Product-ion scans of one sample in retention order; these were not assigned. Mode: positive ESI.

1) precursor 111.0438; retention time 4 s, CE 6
m/z           INTENSITY (%)
111.0436      100
111.0802      5
111.1024      1

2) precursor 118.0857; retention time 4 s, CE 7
m/z           INTENSITY (%)
102.0351      3
118.0854      100

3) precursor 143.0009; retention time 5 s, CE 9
m/z           INTENSITY (%)
100.0398      92
101.0374      51
102.0550      46
113.9623      100
125.0942      87
126.0175      100
127.0237      89

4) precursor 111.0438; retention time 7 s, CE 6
m/z           INTENSITY (%)
111.0438      100
111.0803      3

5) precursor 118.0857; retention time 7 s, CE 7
m/z           INTENSITY (%)
115.0054      2
118.0854      100

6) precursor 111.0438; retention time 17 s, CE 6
m/z           INTENSITY (%)
110.0619      1
111.0439      100
111.0780      1

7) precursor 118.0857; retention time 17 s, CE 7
m/z           INTENSITY (%)
101.0201      2
118.0855      100

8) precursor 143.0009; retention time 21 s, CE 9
m/z           INTENSITY (%)
100.0349      100
101.0253      35
101.0723      40
102.9719      72
115.0577      26
117.0688      45
123.0409      35
127.0826      23
128.0608      51

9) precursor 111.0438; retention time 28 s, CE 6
m/z           INTENSITY (%)
110.0569      2
110.0698      1
111.0434      100
111.0763      4

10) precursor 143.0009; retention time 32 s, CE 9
m/z           INTENSITY (%)
100.0327      30
102.0129      28
111.0443      100
111.0651      9
112.9885      15
117.0423      39
117.0666      4
124.9363      10
125.0259      32
125.0376      8
126.0098      34
127.0669      13
142.9987      32

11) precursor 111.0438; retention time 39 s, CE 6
m/z           INTENSITY (%)
110.0698      2
111.0171      2
111.0437      100
111.0790      3

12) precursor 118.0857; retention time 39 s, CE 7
m/z           INTENSITY (%)
102.0197      1
118.0855      100

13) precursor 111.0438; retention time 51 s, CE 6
m/z           INTENSITY (%)
111.0434      100
111.0814      3

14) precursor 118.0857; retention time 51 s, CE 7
m/z           INTENSITY (%)
118.0857      100

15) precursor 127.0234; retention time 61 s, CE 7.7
m/z           INTENSITY (%)
107.0409      10
109.0673      2
110.0076      17
110.0674      8
127.0234      100

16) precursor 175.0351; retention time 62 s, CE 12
m/z           INTENSITY (%)
116.9944      100
117.9922      25
118.9912      14
141.0502      5

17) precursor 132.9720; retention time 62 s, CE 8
m/z           INTENSITY (%)
100.9569      6
107.0483      4
108.0441      5
114.0159      9
115.0203      5
116.0122      13
116.9140      5
116.9942      100
117.9937      8
131.0827      12
132.9718      66

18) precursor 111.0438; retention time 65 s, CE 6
m/z           INTENSITY (%)
110.9745      8
111.0436      100
111.0808      5

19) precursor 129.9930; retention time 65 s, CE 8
m/z           INTENSITY (%)
112.9217      16
113.2321      4
129.9930      100

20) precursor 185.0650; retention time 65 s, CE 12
m/z           INTENSITY (%)
127.0233      100
128.0242      16
129.0201      4

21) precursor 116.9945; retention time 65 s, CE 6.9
m/z           INTENSITY (%)
100.0278      14
100.8938      14
101.9496      12
110.9743      12
116.9937      100

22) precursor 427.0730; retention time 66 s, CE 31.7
m/z           INTENSITY (%)
124.9902      20
140.9854      18
143.0004      11
143.0179      9
158.9951      13
169.0315      8
170.9955      44
182.9940      9
185.0109      16
194.9960      14
201.0056      50
245.0499      11
261.0263      100
365.1046      14

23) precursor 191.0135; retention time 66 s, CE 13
m/z           INTENSITY (%)
104.9762      13
105.9621      29
113.9842      19
114.0143      48
115.0161      17
116.0122      13
116.9939      100
125.0062      8
132.0254      18
132.9717      65
134.9703      9
159.0228      9
182.0306      9
182.9951      14

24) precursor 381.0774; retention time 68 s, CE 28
m/z           INTENSITY (%)
109.0276      46
124.9637      31
134.9996      100
160.8947      12
162.0192      8
190.9136      39
191.0195      20
207.8759      15
218.9519      16
243.9421      29
262.0667      11

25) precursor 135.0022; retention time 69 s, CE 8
m/z           INTENSITY (%)
108.0767      13
135.0014      100

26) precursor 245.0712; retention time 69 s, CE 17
m/z           INTENSITY (%)
100.9896      53
113.9881      9
127.0512      10
128.9859      12
135.0003      8
138.9692      8
142.0925      15
159.0225      30
186.9114      11
199.9440      10
200.9559      7
203.0491      29
226.0678      21
245.0716      100

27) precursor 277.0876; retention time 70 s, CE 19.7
m/z           INTENSITY (%)
127.1195      35
145.0487      58
149.9948      82
161.0890      29
164.0658      58
172.0273      67
180.9843      46
187.0345      41
190.0541      27
200.0753      30
201.0491      57
213.0851      31
259.1629      100
277.0869      88

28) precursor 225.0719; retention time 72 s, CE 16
m/z           INTENSITY (%)
124.9675      10
127.0204      23
135.0397      18
137.9368      32
141.1019      10
148.0759      18
151.0353      17
153.0528      22
163.9081      10
168.0665      12
178.0679      8
188.9888      9
207.1021      6
225.0731      100

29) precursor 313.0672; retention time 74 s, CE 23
m/z           INTENSITY (%)
110.9741      28
156.0613      41
158.9922      46
161.9965      34
164.0691      100
186.0742      27
196.0179      25
196.8558      25
197.0885      38
206.1127      38
236.9671      28
241.0916      44
253.0628      26
256.9673      32

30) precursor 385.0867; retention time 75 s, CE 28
m/z           INTENSITY (%)
106.9530      50
108.0883      100
109.0637      40
114.8902      49
127.0383      43
132.0751      73
147.0780      45
150.0145      49
191.0880      47
200.0906      58
214.0823      62
232.9475      41
257.0267      49
287.1534      42

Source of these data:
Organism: Homo sapiens
Acquired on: Agilent 6550 QTOF
Material: follicular fluid
Method: RPLC positive mode
Clinical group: unexplained infertility
Run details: fertility status: UI; sample source: Follicular fluid
Project: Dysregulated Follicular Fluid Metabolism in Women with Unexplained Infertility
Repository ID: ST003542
